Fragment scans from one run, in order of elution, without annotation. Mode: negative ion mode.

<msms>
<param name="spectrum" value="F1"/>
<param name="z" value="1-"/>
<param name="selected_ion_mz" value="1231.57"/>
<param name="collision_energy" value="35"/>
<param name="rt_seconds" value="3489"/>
<mz>1189.53 1190.59 1043.59 1025.59 967.54 1051.52 1171.50 881.61 1172.59 1044.61</mz>
<intensity>100 63 37 36 35 30 25 24 21 16</intensity>
</msms>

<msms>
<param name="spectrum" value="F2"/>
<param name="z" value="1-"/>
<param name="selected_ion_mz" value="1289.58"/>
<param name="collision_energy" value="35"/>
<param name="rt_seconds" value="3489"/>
<mz>1247.69 983.36 1101.47 1041.59 1059.63 1109.56 1067.45 1246.71 1025.51 1231.60</mz>
<intensity>100 29 17 16 16 15 14 13 13 13</intensity>
</msms>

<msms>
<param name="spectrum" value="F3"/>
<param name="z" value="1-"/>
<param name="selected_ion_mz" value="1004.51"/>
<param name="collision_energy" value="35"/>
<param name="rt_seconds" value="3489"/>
<mz>941.34 945.41 986.11 968.58 924.35 550.71 549.42 916.61 899.78 644.57</mz>
<intensity>100 43 35 34 34 18 18 18 15 14</intensity>
</msms>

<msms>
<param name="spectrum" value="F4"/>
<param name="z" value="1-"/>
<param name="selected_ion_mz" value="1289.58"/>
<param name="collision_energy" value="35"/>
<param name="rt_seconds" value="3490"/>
<mz>1247.56 1248.51 983.50 1041.49 1101.46 1025.45 984.45 1067.49 1109.50 1059.57</mz>
<intensity>100 60 26 20 17 17 12 12 11 11</intensity>
</msms>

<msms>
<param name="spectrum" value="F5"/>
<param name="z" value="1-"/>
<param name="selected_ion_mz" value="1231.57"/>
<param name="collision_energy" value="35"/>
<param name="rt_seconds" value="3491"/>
<mz>1189.60 1043.53 1025.55 1171.60 967.57 881.53 1051.53 1061.65 925.48 863.47</mz>
<intensity>100 43 33 32 28 18 17 16 12 10</intensity>
</msms>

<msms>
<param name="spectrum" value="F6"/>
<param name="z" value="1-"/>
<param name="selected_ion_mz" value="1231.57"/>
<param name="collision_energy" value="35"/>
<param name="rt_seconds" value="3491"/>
<mz>1189.56 1190.57 1025.56 1043.59 1051.48 967.58 1172.68 1171.54 1044.55 1026.56</mz>
<intensity>100 48 35 27 20 19 17 17 15 12</intensity>
</msms>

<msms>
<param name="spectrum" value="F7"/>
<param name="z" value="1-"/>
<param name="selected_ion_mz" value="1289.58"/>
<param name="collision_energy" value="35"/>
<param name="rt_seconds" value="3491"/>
<mz>1247.57 983.53 1246.97 1041.53 1101.50 1231.49 1059.61 1025.49 1067.61 939.44</mz>
<intensity>100 26 26 22 20 19 16 13 13 10</intensity>
</msms>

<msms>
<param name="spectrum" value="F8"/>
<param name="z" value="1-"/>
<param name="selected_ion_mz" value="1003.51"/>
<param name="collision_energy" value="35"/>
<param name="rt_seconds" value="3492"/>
<mz>830.61 888.56 982.39 549.48 937.42 865.43 959.58 399.12 818.40 568.95</mz>
<intensity>100 96 91 78 75 72 59 58 55 51</intensity>
</msms>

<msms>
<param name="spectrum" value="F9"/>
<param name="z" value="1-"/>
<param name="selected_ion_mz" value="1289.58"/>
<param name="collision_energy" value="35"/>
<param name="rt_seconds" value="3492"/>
<mz>1247.60 1248.53 1231.63 983.42 1101.53 1041.49 1232.59 1059.63 984.56 1109.53</mz>
<intensity>100 54 38 33 21 18 17 15 13 13</intensity>
</msms>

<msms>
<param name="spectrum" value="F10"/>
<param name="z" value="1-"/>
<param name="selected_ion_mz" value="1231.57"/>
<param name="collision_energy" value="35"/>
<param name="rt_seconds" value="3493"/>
<mz>1190.59 1191.62 968.11 1044.42 1172.52 1027.59 1026.68 1010.45 1052.49 1189.96</mz>
<intensity>100 44 41 38 36 21 21 20 20 19</intensity>
</msms>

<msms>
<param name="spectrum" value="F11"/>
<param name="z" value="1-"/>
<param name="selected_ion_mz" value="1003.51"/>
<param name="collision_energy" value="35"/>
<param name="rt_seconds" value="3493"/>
<mz>985.91 875.54 965.16 550.55 949.45 610.34 967.43 815.31 971.61 946.00</mz>
<intensity>100 57 52 48 37 37 33 27 27 22</intensity>
</msms>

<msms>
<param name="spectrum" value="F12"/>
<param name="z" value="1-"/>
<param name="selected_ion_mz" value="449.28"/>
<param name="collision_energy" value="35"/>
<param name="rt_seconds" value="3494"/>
<mz>403.20 329.36 311.35</mz>
<intensity>100 10 5</intensity>
</msms>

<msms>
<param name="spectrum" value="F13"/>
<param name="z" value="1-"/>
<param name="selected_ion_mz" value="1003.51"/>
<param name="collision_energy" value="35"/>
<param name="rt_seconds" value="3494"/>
<mz>551.51 925.65 961.31 975.07 859.58 987.56 871.06 590.40 679.30 860.46</mz>
<intensity>100 14 8 7 6 6 5 5 4 4</intensity>
</msms>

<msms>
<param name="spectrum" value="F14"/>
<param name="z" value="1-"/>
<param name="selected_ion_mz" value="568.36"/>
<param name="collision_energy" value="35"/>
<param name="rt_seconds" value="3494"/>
<mz>508.38</mz>
<intensity>100</intensity>
</msms>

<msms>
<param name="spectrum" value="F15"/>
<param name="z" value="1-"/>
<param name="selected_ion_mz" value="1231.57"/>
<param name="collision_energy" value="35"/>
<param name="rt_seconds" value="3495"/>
<mz>1190.54 1191.65 1044.61 1172.59 1026.55 1052.50 968.45 1173.58 1189.74 924.17</mz>
<intensity>100 41 40 34 30 22 18 15 13 13</intensity>
</msms>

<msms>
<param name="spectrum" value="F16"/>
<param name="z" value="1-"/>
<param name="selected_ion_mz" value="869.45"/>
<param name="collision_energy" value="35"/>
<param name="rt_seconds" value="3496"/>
<mz>689.47 531.43 599.59 489.45 441.38 499.44 647.45 824.74 850.54 825.47</mz>
<intensity>100 29 22 19 14 13 12 10 10 8</intensity>
</msms>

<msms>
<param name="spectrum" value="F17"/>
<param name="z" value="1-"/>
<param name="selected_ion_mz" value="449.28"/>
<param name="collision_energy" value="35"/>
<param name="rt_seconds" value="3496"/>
<mz>403.16 329.30 311.35</mz>
<intensity>100 12 5</intensity>
</msms>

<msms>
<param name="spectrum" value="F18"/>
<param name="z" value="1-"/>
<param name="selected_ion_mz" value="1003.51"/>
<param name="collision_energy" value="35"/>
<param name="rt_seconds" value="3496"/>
<mz>551.46 987.53 986.27 925.62 983.52 942.22 965.33 959.56 889.34 969.09</mz>
<intensity>100 29 24 24 21 13 6 6 4 4</intensity>
</msms>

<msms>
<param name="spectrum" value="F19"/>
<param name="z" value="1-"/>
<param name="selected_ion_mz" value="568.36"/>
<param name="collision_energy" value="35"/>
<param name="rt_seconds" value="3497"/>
<mz>508.41</mz>
<intensity>100</intensity>
</msms>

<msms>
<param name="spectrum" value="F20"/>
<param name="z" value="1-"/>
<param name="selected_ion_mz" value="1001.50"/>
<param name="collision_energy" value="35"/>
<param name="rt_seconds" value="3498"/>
<mz>957.61 983.64 943.68 368.21 871.86 979.02 923.33 927.46 621.57 515.21</mz>
<intensity>100 75 72 41 36 36 31 31 27 27</intensity>
</msms>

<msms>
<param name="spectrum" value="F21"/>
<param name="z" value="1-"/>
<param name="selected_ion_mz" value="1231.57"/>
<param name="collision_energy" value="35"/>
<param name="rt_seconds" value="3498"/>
<mz>1190.55 1191.57 1026.57 1044.59 1172.44 968.54 1052.50 1173.63 1027.43 924.50</mz>
<intensity>100 45 34 32 30 16 15 15 11 10</intensity>
</msms>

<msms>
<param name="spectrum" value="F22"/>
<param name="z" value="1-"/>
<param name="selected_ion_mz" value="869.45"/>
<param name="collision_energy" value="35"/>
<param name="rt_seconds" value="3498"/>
<mz>689.42 441.44 531.51 489.43 469.65 599.44 559.33 647.46 511.32 851.56</mz>
<intensity>100 37 25 24 23 22 17 17 16 13</intensity>
</msms>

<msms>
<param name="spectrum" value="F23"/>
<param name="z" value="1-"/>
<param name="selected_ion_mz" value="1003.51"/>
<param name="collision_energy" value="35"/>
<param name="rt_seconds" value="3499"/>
<mz>551.43 925.63 983.00 587.90 894.72 690.62 969.45 813.38 787.65 858.62</mz>
<intensity>100 36 18 16 7 6 6 6 5 5</intensity>
</msms>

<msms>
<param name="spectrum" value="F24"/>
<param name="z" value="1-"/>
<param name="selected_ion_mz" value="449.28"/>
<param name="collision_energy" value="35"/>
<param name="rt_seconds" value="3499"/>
<mz>403.17 329.31</mz>
<intensity>100 12</intensity>
</msms>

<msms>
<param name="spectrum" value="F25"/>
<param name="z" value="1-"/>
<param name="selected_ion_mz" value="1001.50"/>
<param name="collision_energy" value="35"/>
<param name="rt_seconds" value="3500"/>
<mz>983.74 808.26 839.59 929.62 981.31 957.31 903.64 921.93 942.45 531.45</mz>
<intensity>100 60 54 46 35 31 26 26 15 14</intensity>
</msms>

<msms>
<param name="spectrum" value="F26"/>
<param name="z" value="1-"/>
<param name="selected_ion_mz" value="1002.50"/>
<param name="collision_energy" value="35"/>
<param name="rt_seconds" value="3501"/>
<mz>897.70 975.60 971.25 680.63 943.29 928.65 983.06 670.38 922.61 984.29</mz>
<intensity>100 75 54 40 40 30 29 27 23 23</intensity>
</msms>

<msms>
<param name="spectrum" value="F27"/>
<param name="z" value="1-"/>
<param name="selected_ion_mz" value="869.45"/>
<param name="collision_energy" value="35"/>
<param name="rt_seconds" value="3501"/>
<mz>689.55 489.43 531.40 825.33 559.42 441.35 511.54 469.42 529.31 824.61</mz>
<intensity>100 52 47 29 28 27 25 23 20 17</intensity>
</msms>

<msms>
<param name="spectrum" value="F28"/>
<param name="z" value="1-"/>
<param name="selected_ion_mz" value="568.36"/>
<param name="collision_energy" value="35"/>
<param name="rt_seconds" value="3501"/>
<mz>508.38</mz>
<intensity>100</intensity>
</msms>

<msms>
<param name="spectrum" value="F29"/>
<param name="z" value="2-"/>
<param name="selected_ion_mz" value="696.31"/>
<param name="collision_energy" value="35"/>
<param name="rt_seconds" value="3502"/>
<mz>673.25 627.33 652.25 686.71 665.86 1347.63 660.19 649.96 678.42 675.46</mz>
<intensity>100 18 17 17 15 14 12 12 11 9</intensity>
</msms>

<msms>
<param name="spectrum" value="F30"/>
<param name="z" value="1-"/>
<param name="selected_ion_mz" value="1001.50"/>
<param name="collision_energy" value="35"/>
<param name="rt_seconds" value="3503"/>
<mz>950.42 927.39 943.53 864.11 983.72 497.51 957.56 953.45 775.54 981.36</mz>
<intensity>100 92 71 60 55 55 48 48 36 33</intensity>
</msms>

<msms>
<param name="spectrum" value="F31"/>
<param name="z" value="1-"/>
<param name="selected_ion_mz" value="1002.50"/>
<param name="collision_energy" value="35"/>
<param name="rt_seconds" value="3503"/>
<mz>898.99 774.01 839.82 980.52 926.08 974.69 887.33</mz>
<intensity>100 59 45 35 33 31 28</intensity>
</msms>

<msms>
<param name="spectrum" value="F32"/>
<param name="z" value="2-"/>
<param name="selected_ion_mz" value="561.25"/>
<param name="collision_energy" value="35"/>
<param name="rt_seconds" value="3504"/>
<mz>531.36 531.97 1063.40 1064.44 797.45 530.67 522.50 621.36 639.57</mz>
<intensity>100 50 31 14 8 7 6 5 4</intensity>
</msms>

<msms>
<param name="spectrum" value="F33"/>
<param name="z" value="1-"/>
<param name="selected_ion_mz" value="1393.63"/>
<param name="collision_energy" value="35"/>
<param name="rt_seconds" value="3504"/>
<mz>1351.56 1247.58 1348.47 1205.63 1187.53 1229.31 1333.65 1290.02 1375.43 1349.16</mz>
<intensity>100 83 64 63 46 33 29 21 20 20</intensity>
</msms>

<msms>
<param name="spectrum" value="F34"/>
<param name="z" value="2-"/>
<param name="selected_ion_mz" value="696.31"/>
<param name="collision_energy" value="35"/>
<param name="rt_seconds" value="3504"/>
<mz>673.25 652.12 635.90 562.23 1287.38 678.05 1245.82 637.87 611.36 438.20</mz>
<intensity>100 26 10 9 8 7 6 5 5 4</intensity>
</msms>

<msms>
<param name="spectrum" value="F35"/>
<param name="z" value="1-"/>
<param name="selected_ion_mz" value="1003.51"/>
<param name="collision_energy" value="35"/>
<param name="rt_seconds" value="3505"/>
<mz>973.33 923.78 549.34 835.73 982.05 829.22 981.17 941.52 587.67 681.54</mz>
<intensity>100 83 68 47 28 26 25 24 23 18</intensity>
</msms>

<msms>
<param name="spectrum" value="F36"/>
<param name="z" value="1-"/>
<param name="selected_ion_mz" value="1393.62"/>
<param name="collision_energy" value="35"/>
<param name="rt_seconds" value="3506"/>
<mz>1351.49 1205.43 1333.76 1187.60 1332.69 1247.86 1375.57 1348.99 877.41 904.65</mz>
<intensity>100 52 52 49 33 32 24 23 20 20</intensity>
</msms>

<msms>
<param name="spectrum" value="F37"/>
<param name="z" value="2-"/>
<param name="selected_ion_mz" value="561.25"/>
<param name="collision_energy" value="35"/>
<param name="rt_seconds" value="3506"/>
<mz>531.32 531.94 1063.41 1064.44 797.41 621.44</mz>
<intensity>100 34 22 10 5 5</intensity>
</msms>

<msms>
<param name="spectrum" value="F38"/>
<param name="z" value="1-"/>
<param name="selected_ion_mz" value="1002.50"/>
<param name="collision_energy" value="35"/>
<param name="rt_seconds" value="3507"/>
<mz>958.33 960.00 982.45 915.07 897.70 538.33 358.98 757.35 776.86 966.51</mz>
<intensity>100 73 60 44 35 35 31 29 27 23</intensity>
</msms>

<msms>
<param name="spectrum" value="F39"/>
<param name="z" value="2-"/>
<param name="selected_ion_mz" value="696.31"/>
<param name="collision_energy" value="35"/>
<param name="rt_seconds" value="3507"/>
<mz>673.17 652.25 628.15 449.03 677.53 615.49 366.45 624.28 658.45 665.91</mz>
<intensity>100 47 10 8 8 7 7 6 6 6</intensity>
</msms>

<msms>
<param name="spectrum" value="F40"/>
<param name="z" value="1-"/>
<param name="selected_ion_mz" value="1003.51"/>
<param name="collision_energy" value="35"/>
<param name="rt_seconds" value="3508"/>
<mz>841.86 945.72 985.79 549.37 573.12 943.40 973.35 962.92 980.60 955.48</mz>
<intensity>100 75 73 67 51 48 47 44 39 36</intensity>
</msms>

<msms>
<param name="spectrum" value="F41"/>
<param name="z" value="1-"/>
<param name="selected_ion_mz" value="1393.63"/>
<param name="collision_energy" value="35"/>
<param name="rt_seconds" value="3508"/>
<mz>1351.77 1371.10 1289.55 1169.73 1247.69 1332.79 1187.54 1205.63 1135.83 1333.70</mz>
<intensity>100 70 46 43 43 39 38 37 36 34</intensity>
</msms>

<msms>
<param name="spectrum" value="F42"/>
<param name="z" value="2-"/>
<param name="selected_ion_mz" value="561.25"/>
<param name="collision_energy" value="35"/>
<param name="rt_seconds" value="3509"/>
<mz>531.51 1063.43 1064.53 797.46</mz>
<intensity>100 17 9 4</intensity>
</msms>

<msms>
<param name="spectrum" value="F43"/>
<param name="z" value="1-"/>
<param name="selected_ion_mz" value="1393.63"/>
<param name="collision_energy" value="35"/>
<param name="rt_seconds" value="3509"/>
<mz>1351.54 1187.74 1352.50 1247.63 968.42 1333.55 1205.50 1231.32 1375.55 877.56</mz>
<intensity>100 86 82 81 62 51 47 35 33 31</intensity>
</msms>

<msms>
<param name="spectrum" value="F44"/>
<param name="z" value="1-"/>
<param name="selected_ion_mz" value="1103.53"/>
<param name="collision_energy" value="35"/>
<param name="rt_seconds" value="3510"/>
<mz>941.57 973.59 923.48 1059.35</mz>
<intensity>100 13 9 8</intensity>
</msms>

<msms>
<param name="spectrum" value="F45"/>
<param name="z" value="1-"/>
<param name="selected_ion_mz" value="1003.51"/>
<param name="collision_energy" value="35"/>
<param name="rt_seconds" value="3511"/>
<mz>913.20 985.55 714.49 959.80 972.14 495.31 942.96</mz>
<intensity>100 61 30 20 17 16 15</intensity>
</msms>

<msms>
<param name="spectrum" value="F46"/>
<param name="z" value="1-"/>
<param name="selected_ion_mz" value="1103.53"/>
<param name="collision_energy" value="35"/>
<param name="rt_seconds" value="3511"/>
<mz>941.59 1059.36 973.49</mz>
<intensity>100 12 5</intensity>
</msms>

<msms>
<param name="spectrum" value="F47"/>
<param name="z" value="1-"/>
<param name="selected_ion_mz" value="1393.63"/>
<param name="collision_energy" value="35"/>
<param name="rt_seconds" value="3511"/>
<mz>1352.57 1247.32 1229.45 1248.17 1376.49 1213.56 1351.67 1334.73 1248.79 1206.70</mz>
<intensity>100 48 35 31 23 21 18 17 16 14</intensity>
</msms>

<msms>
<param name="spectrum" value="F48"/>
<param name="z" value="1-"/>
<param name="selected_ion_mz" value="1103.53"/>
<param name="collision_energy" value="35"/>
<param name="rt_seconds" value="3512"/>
<mz>942.61 941.53 1060.58</mz>
<intensity>100 80 23</intensity>
</msms>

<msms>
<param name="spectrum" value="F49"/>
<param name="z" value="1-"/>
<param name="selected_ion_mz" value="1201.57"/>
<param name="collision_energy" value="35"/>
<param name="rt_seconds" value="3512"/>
<mz>1159.57 967.41 1141.58 925.57 1013.50 1009.46 995.46 1051.46 871.42 749.57</mz>
<intensity>100 48 33 20 13 13 12 10 9 8</intensity>
</msms>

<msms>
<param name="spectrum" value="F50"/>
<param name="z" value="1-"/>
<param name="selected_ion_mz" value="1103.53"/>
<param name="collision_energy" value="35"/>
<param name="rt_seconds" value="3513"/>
<mz>941.60 1085.40 1059.62 901.54 1083.26 973.61</mz>
<intensity>100 24 20 12 12 6</intensity>
</msms>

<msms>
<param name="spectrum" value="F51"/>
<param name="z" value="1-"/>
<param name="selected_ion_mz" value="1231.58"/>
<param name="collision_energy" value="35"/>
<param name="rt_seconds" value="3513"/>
<mz>1189.59 1043.55 1025.44 1171.49 1051.61 925.37 967.57 881.39 1188.71 1147.55</mz>
<intensity>100 46 35 21 20 17 12 12 11 11</intensity>
</msms>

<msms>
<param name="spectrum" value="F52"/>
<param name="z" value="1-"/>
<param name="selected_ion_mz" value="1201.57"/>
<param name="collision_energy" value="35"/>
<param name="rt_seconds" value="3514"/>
<mz>1159.50 967.50 1141.52 1051.59 925.52 1013.53 1009.51 995.40 763.55 871.49</mz>
<intensity>100 49 31 12 12 11 10 9 9 8</intensity>
</msms>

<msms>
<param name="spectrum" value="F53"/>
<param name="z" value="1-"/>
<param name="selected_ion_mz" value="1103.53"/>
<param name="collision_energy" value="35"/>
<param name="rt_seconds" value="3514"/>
<mz>941.56 942.60 1060.44 1086.33 974.40 1062.30 984.58 1059.53 812.27 852.52</mz>
<intensity>100 87 63 15 12 10 5 5 5 5</intensity>
</msms>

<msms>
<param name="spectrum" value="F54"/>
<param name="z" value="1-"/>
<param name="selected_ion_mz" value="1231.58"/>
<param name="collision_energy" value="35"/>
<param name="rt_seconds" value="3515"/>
<mz>1189.59 1190.62 1043.48 1025.51 1171.67 1044.54 1052.44 967.52 1026.55 1051.51</mz>
<intensity>100 73 43 33 22 20 20 19 18 18</intensity>
</msms>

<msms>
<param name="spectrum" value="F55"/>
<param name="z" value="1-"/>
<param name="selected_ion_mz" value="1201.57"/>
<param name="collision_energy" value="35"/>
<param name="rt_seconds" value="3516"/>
<mz>1159.48 967.41 1141.56 995.49 1013.60 1051.56 1009.45 925.42 907.52 1055.51</mz>
<intensity>100 53 38 20 18 17 13 11 10 9</intensity>
</msms>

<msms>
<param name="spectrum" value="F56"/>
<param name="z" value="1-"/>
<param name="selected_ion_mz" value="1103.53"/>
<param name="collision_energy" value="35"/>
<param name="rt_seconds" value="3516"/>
<mz>942.49 1060.49 941.48 1059.54 1086.29 1087.79 1015.85 611.20 1030.53 974.44</mz>
<intensity>100 79 64 25 16 10 9 9 7 7</intensity>
</msms>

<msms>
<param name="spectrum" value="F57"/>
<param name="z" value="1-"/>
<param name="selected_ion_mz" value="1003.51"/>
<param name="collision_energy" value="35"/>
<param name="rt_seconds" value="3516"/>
<mz>986.56 536.35 939.23 958.90 941.73 821.40 478.53 943.46 827.35 978.97</mz>
<intensity>100 79 72 51 35 29 29 26 24 22</intensity>
</msms>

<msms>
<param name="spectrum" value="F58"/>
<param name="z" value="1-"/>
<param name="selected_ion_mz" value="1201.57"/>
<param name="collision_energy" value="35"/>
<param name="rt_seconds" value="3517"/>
<mz>1159.57 967.43 1160.55 1141.53 968.52 1013.55 995.53 1051.55 1142.64 925.47</mz>
<intensity>100 59 49 39 27 21 20 19 17 13</intensity>
</msms>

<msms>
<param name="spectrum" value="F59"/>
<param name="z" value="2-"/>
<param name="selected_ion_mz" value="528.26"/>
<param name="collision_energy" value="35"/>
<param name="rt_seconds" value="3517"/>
<mz>519.44 941.50</mz>
<intensity>100 15</intensity>
</msms>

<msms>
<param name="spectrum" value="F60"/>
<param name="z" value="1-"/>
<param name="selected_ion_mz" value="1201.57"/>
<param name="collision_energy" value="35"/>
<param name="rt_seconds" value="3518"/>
<mz>1159.53 1160.57 967.42 1141.51 968.54 995.54 1009.53 1142.58 925.41 1013.58</mz>
<intensity>100 51 40 29 23 21 19 19 13 13</intensity>
</msms>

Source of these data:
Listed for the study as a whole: food metagenome, blank sample
Instrument: LTQ-FT (Thermo Fisher Scientific)
Run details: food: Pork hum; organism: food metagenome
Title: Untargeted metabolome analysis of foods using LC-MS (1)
